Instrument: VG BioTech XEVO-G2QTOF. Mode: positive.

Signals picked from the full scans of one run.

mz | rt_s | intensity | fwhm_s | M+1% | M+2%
143.960 | 567 | 1.3e2 | 3 | - | -
91.503 | 567 | 3.1e2 | 1 | - | -
110.020 | 567 | 2.3e2 | 5 | - | -
106.086 | 567 | 1.5e2 | 2 | - | -
353.269 | 567 | 1.3e2 | 2 | - | -
141.982 | 567 | 3.7e2 | 3 | - | -
163.038 | 567 | 2.7e2 | 5 | - | -
171.148 | 567 | 1.3e2 | 4 | - | -
113.016 | 568 | 3.1e2 | 4 | - | -
135.080 | 568 | 1.8e2 | 3 | - | -
111.521 | 568 | 5.3e2 | 4 | - | -
85.076 | 568 | 1.8e2 | 1 | - | -
284.915 | 569 | 2.1e2 | 2 | - | -
171.146 | 569 | 1.3e2 | 3 | - | -
130.048 | 569 | 2.9e2 | 2 | - | -
176.091 | 569 | 2.4e2 | 2 | - | -
99.511 | 569 | 1.3e2 | 3 | - | -
148.059 | 569 | 3.2e2 | 2 | - | -
94.045 | 569 | 1.7e2 | 3 | - | -
121.066 | 569 | 1.6e2 | 1 | - | -
116.070 | 569 | 1.5e2 | 2 | - | -
140.999 | 570 | 1.5e2 | 2 | - | -
281.246 | 570 | 3.2e2 | 2 | - | -
163.041 | 571 | 3.1e2 | 1 | - | -
140.994 | 571 | 3.4e2 | 7 | - | -
110.018 | 571 | 1.5e2 | 2 | - | -
142.991 | 571 | 1.3e2 | 3 | - | -
141.983 | 571 | 2.8e2 | 4 | - | -
223.991 | 571 | 2.0e2 | 1 | - | -
203.177 | 571 | 1.4e2 | 1 | - | -
188.955 | 571 | 2.0e2 | 1 | - | -
149.927 | 571 | 1.5e2 | 4 | - | -
182.965 | 571 | 1.4e2 | 3 | - | -
169.087 | 572 | 3.8e2 | 4 | - | -
190.955 | 572 | 1.7e2 | 2 | - | -
153.126 | 572 | 1.7e2 | 2 | - | -
176.094 | 572 | 2.1e2 | 2 | - | -
135.083 | 572 | 1.7e2 | 3 | - | -
165.980 | 572 | 1.4e2 | 4 | - | -
255.236 | 572 | 2.6e2 | 2 | - | -
449.104 | 572 | 1.8e2 | 3 | - | -
121.064 | 572 | 1.8e2 | 2 | - | -
251.136 | 572 | 1.8e2 | 1 | - | -
149.931 | 573 | 1.8e2 | 3 | - | -
653.260 | 573 | 1.4e2 | 5 | - | -
284.912 | 573 | 2.3e2 | 3 | - | -
195.993 | 573 | 1.3e2 | 5 | - | -
279.232 | 573 | 4.2e2 | 5 | - | -
311.254 | 574 | 1.7e2 | 1 | - | -
255.225 | 574 | 1.4e2 | 4 | - | -
115.964 | 574 | 1.7e2 | 1 | - | -
173.126 | 574 | 1.4e2 | 4 | - | -
121.067 | 574 | 1.3e2 | 3 | - | -
90.506 | 575 | 6.7e2 | 4 | - | -
116.070 | 575 | 1.6e2 | 5 | - | -
281.251 | 576 | 2.9e2 | 3 | - | -
158.962 | 576 | 2.5e2 | 4 | - | -
190.958 | 576 | 1.7e2 | 5 | - | -
142.991 | 576 | 1.4e2 | 4 | - | -
106.086 | 576 | 1.4e2 | 4 | - | -
163.041 | 576 | 3.7e2 | 3 | - | -
148.062 | 576 | 2.1e2 | 3 | - | -
355.407 | 576 | 1.8e2 | 3 | - | -
255.237 | 577 | 2.8e2 | 4 | - | -
251.140 | 577 | 1.6e2 | 6 | - | -
354.409 | 577 | 8.2e2 | 7 | - | -
195.994 | 577 | 2.0e2 | 6 | - | -
182.961 | 577 | 1.6e2 | 2 | - | -
496.342 | 577 | 3.0e2 | 2 | - | -
186.985 | 577 | 2.1e2 | 3 | - | -
279.238 | 577 | 2.3e2 | 1 | - | -
171.149 | 578 | 2.6e2 | 2 | - | -
91.501 | 578 | 2.4e2 | 1 | - | -
279.230 | 578 | 2.3e2 | 3 | - | -
141.986 | 578 | 2.2e2 | 3 | - | -
135.082 | 579 | 2.0e2 | 3 | - | -
149.929 | 579 | 1.7e2 | 5 | - | -
284.907 | 579 | 1.7e2 | 2 | - | -
116.070 | 579 | 1.4e2 | 1 | - | -
281.249 | 579 | 2.2e2 | 3 | - | -
227.199 | 579 | 1.6e2 | 2 | - | -
121.065 | 579 | 2.0e2 | 2 | - | -
101.071 | 579 | 1.6e2 | 3 | - | -
156.991 | 580 | 2.3e2 | 3 | - | -
165.985 | 580 | 1.7e2 | 2 | - | -
482.324 | 580 | 3.7e2 | 3 | - | -
141.983 | 580 | 3.5e2 | 6 | - | -
496.347 | 580 | 2.1e2 | 1 | - | -
223.986 | 580 | 1.9e2 | 6 | - | -
147.931 | 581 | 1.9e2 | 2 | - | -
131.534 | 581 | 1.8e2 | 2 | - | -
142.990 | 581 | 1.4e2 | 2 | - | -
121.062 | 581 | 1.3e2 | 2 | - | -
148.061 | 581 | 2.0e2 | 3 | - | -
283.265 | 581 | 1.4e2 | 3 | - | -
454.290 | 581 | 1.4e2 | 2 | - | -
203.183 | 582 | 1.9e2 | 2 | - | -
138.090 | 582 | 1.4e2 | 1 | - | -
437.262 | 582 | 2.5e2 | 1 | - | -
169.090 | 582 | 2.5e2 | 1 | - | -
131.530 | 582 | 2.2e2 | 1 | - | -
182.964 | 582 | 2.1e2 | 2 | - | -
143.959 | 582 | 1.7e2 | 6 | - | -
153.128 | 582 | 1.4e2 | 3 | - | -
419.260 | 582 | 2.9e2 | 3 | - | -
165.981 | 583 | 1.8e2 | 3 | - | -
419.268 | 583 | 2.0e2 | 4 | - | -
475.227 | 583 | 1.8e2 | 1 | - | -
138.055 | 583 | 1.7e2 | 2 | - | -
335.261 | 583 | 3.0e2 | 1 | - | -
90.502 | 584 | 3.0e2 | 2 | - | -
94.045 | 584 | 1.8e2 | 3 | - | -
110.019 | 584 | 1.8e2 | 2 | - | -
255.232 | 584 | 4.3e2 | 4 | - | -
195.992 | 584 | 1.7e2 | 4 | - | -
354.410 | 584 | 3.3e2 | 5 | - | -
101.071 | 584 | 1.9e2 | 2 | - | -
111.521 | 584 | 5.5e2 | 13 | - | -
437.261 | 585 | 1.6e2 | 3 | - | -
149.930 | 585 | 2.4e2 | 3 | - | -
169.091 | 585 | 1.8e2 | 4 | - | -
182.961 | 585 | 2.7e2 | 2 | - | -
114.017 | 585 | 1.8e2 | 4 | - | -
176.092 | 585 | 1.4e2 | 4 | - | -
251.142 | 585 | 1.8e2 | 4 | - | -
91.503 | 587 | 2.9e2 | 5 | - | -
131.534 | 587 | 2.8e2 | 6 | - | -
90.506 | 587 | 5.6e2 | 9 | - | -
354.405 | 587 | 1.8e2 | 3 | - | -
142.988 | 587 | 1.7e2 | 5 | - | -
165.982 | 587 | 1.3e2 | 3 | - | -
158.960 | 588 | 3.0e2 | 3 | - | -
141.978 | 588 | 1.9e2 | 4 | - | -
145.954 | 588 | 1.6e2 | 2 | - | -
203.180 | 588 | 2.2e2 | 5 | - | -
169.080 | 588 | 1.4e2 | 3 | - | -
121.064 | 588 | 2.6e2 | 7 | - | -
148.062 | 588 | 2.3e2 | 6 | - | -
223.986 | 588 | 2.3e2 | 3 | - | -
110.019 | 588 | 1.5e2 | 2 | - | -
277.181 | 589 | 1.7e2 | 3 | - | -
454.293 | 589 | 3.0e2 | 5 | - | -
279.237 | 589 | 1.9e2 | 1 | - | -
176.092 | 589 | 1.8e2 | 2 | - | -
449.117 | 589 | 1.7e2 | 2 | - | -
182.962 | 589 | 2.2e2 | 2 | - | -
188.959 | 589 | 1.9e2 | 3 | - | -
283.264 | 589 | 1.5e2 | 5 | - | -
111.045 | 589 | 1.3e2 | 1 | - | -
186.982 | 590 | 5.7e2 | 8 | - | -
165.984 | 590 | 1.5e2 | 2 | - | -
90.507 | 590 | 5.2e2 | 2 | - | -
497.345 | 590 | 3.0e2 | 2 | - | -
110.020 | 590 | 1.6e2 | 2 | - | -
163.040 | 590 | 4.0e2 | 3 | - | -
223.991 | 590 | 3.3e2 | 2 | - | -
176.091 | 590 | 2.1e2 | 3 | - | -
279.236 | 591 | 3.0e2 | 2 | - | -
281.254 | 591 | 1.8e2 | 3 | - | -
399.252 | 591 | 1.3e2 | 3 | - | -
255.234 | 591 | 4.3e2 | 5 | - | -
251.141 | 591 | 1.4e2 | 3 | - | -
147.930 | 591 | 1.7e2 | 3 | - | -
190.958 | 592 | 1.7e2 | 3 | - | -
355.290 | 592 | 1.3e2 | 2 | - | -
381.078 | 592 | 1.3e2 | 3 | - | -
279.229 | 592 | 2.1e2 | 3 | - | -
354.413 | 592 | 2.0e2 | 2 | - | -
140.995 | 592 | 3.8e2 | 3 | - | -
263.236 | 592 | 2.9e2 | 1 | - | -
497.338 | 592 | 2.4e2 | 1 | - | -
449.318 | 592 | 1.7e2 | 2 | - | -
281.249 | 593 | 2.0e2 | 4 | - | -
169.083 | 593 | 2.7e2 | 1 | - | -
156.989 | 593 | 1.9e2 | 4 | - | -
113.014 | 593 | 1.8e2 | 2 | - | -
449.099 | 593 | 1.6e2 | 1 | - | -
203.182 | 593 | 1.5e2 | 2 | - | -
475.391 | 593 | 1.4e2 | 3 | - | -
223.990 | 593 | 4.0e2 | 2 | - | -
188.960 | 593 | 3.3e2 | 2 | - | -
279.234 | 593 | 2.9e2 | 2 | - | -
493.390 | 593 | 2.7e2 | 5 | - | -
158.986 | 593 | 1.5e2 | 2 | - | -
160.097 | 593 | 1.5e2 | 2 | - | -
171.153 | 593 | 1.3e2 | 1 | - | -
522.358 | 594 | 8.7e2 | 5 | 28 | -
182.963 | 594 | 2.6e2 | 1 | - | -
295.230 | 594 | 2.1e2 | 2 | - | -
277.220 | 594 | 1.8e2 | 3 | - | -
251.138 | 594 | 1.6e2 | 2 | - | -
556.449 | 594 | 1.3e2 | 3 | - | -
496.345 | 594 | 4.7e2 | 1 | 40 | -
135.079 | 594 | 2.4e2 | 2 | - | -
169.087 | 594 | 2.4e2 | 2 | - | -
106.085 | 594 | 1.3e2 | 6 | - | -
284.916 | 594 | 1.8e2 | 1 | - | -
91.501 | 594 | 2.8e2 | 3 | - | -
190.961 | 595 | 1.8e2 | 3 | - | -
110.022 | 595 | 1.8e2 | 3 | - | -
